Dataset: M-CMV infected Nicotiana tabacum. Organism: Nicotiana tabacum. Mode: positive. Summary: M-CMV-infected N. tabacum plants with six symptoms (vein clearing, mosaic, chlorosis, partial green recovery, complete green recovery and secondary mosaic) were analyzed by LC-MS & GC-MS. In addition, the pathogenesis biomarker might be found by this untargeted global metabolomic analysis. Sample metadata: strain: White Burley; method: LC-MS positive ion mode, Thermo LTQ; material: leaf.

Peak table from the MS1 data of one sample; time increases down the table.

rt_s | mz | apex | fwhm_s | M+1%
56 | 284.2 | 1.5e4 | 2 | -
57 | 88.0 | 3.2e4 | 10 | -
57 | 391.2 | 2.1e4 | 23 | 37
57 | 91.9 | 2.0e4 | 26 | -
57 | 208.2 | 1.9e4 | 5 | -
57 | 275.2 | 1.6e4 | 4 | -
57 | 122.0 | 1.4e4 | 5 | -
58 | 487.1 | 7.1e4 | 1 | 15
58 | 300.1 | 5.1e4 | 3 | 21
58 | 396.1 | 3.3e4 | 2 | 26
58 | 360.5 | 2.9e4 | 2 | -
58 | 395.2 | 1.6e4 | 2 | -
58 | 446.2 | 1.4e4 | 2 | 32
58 | 195.9 | 6.0e4 | 2 | -
58 | 190.9 | 4.3e4 | 2 | -
58 | 220.1 | 3.7e4 | 2 | -
58 | 234.1 | 2.7e4 | 4 | -
58 | 178.0 | 1.7e4 | 11 | -
58 | 400.1 | 1.4e4 | 2 | 30
59 | 219.1 | 5.8e4 | 4 | -
59 | 233.1 | 2.6e4 | 2 | -
59 | 173.1 | 2.3e4 | 3 | -
60 | 515.4 | 3.9e4 | 2 | 28
60 | 174.1 | 3.3e4 | 3 | -
60 | 346.1 | 4.0e4 | 2 | 16
61 | 139.1 | 5.1e4 | 2 | -
61 | 278.4 | 3.9e4 | 3 | -
61 | 217.1 | 2.2e4 | 3 | -
61 | 295.7 | 1.7e4 | 6 | -
61 | 244.3 | 6.1e4 | 2 | -
61 | 86.0 | 3.3e4 | 2 | -
62 | 189.1 | 4.7e4 | 2 | -
63 | 192.1 | 6.9e4 | 2 | -
63 | 238.1 | 4.9e4 | 3 | 16
63 | 194.2 | 4.0e4 | 2 | -
64 | 117.0 | 1.6e4 | 10 | -
64 | 245.1 | 2.6e4 | 2 | -
64 | 284.2 | 1.4e4 | 4 | -
65 | 242.9 | 3.6e4 | 2 | -
65 | 338.1 | 2.9e4 | 2 | -
65 | 448.1 | 2.5e4 | 2 | 33
65 | 730.2 | 1.4e4 | 3 | -
66 | 318.0 | 2.5e4 | 3 | -
66 | 317.3 | 1.7e4 | 3 | -
66 | 221.9 | 5.1e4 | 2 | -
66 | 427.1 | 3.6e4 | 4 | 24
66 | 221.2 | 1.9e4 | 2 | -
66 | 232.0 | 1.4e4 | 3 | -
66 | 515.2 | 2.2e4 | 2 | -
67 | 263.2 | 2.8e4 | 2 | -
67 | 430.8 | 5.0e4 | 2 | -
67 | 415.1 | 4.5e4 | 2 | 20
67 | 175.1 | 3.3e4 | 2 | -
67 | 107.1 | 3.0e4 | 2 | -
67 | 476.1 | 2.8e4 | 2 | 45
67 | 661.3 | 2.6e4 | 2 | -
67 | 513.1 | 2.0e4 | 3 | -
67 | 657.4 | 2.0e4 | 2 | -
67 | 213.1 | 1.9e4 | 3 | -
67 | 225.2 | 1.7e4 | 4 | -
67 | 663.3 | 1.5e4 | 4 | -
68 | 662.0 | 5.0e4 | 2 | -
68 | 608.0 | 3.6e4 | 2 | -
68 | 402.8 | 3.1e4 | 3 | 30
68 | 609.6 | 2.8e4 | 3 | -
68 | 225.9 | 4.9e4 | 2 | -
68 | 142.2 | 2.5e4 | 3 | -
68 | 148.2 | 1.6e4 | 2 | -
68 | 261.3 | 1.4e4 | 2 | -
69 | 119.1 | 2.7e4 | 2 | -
69 | 206.1 | 1.7e4 | 1 | -
69 | 210.0 | 1.4e4 | 2 | -
69 | 229.2 | 5.9e4 | 3 | -
69 | 215.2 | 5.7e4 | 2 | 26
69 | 197.2 | 2.5e4 | 3 | -
69 | 231.2 | 2.0e4 | 3 | -
70 | 322.4 | 5.9e4 | 3 | -
70 | 354.1 | 1.5e4 | 2 | -
70 | 440.6 | 5.7e4 | 3 | 25
70 | 589.2 | 4.1e4 | 2 | 35
70 | 297.2 | 1.5e4 | 3 | -
70 | 320.2 | 1.4e4 | 2 | -
70 | 190.1 | 4.2e4 | 2 | -
70 | 590.6 | 3.1e4 | 3 | -
70 | 314.1 | 2.6e4 | 3 | -
71 | 246.0 | 1.8e4 | 5 | -
71 | 246.9 | 1.8e4 | 3 | -
72 | 360.4 | 6.4e4 | 6 | -
72 | 88.1 | 3.3e4 | 21 | -
72 | 286.6 | 1.7e4 | 3 | -
72 | 160.4 | 3.2e4 | 2 | -
73 | 441.0 | 5.7e4 | 4 | -
73 | 223.0 | 4.4e4 | 6 | -
73 | 80.2 | 2.5e4 | 8 | -
73 | 227.1 | 2.0e4 | 3 | -
73 | 364.0 | 1.7e4 | 3 | -
73 | 235.3 | 7.3e4 | 6 | -
73 | 236.9 | 2.9e4 | 8 | -
74 | 359.9 | 3.9e4 | 2 | -
74 | 391.4 | 1.9e4 | 1 | -
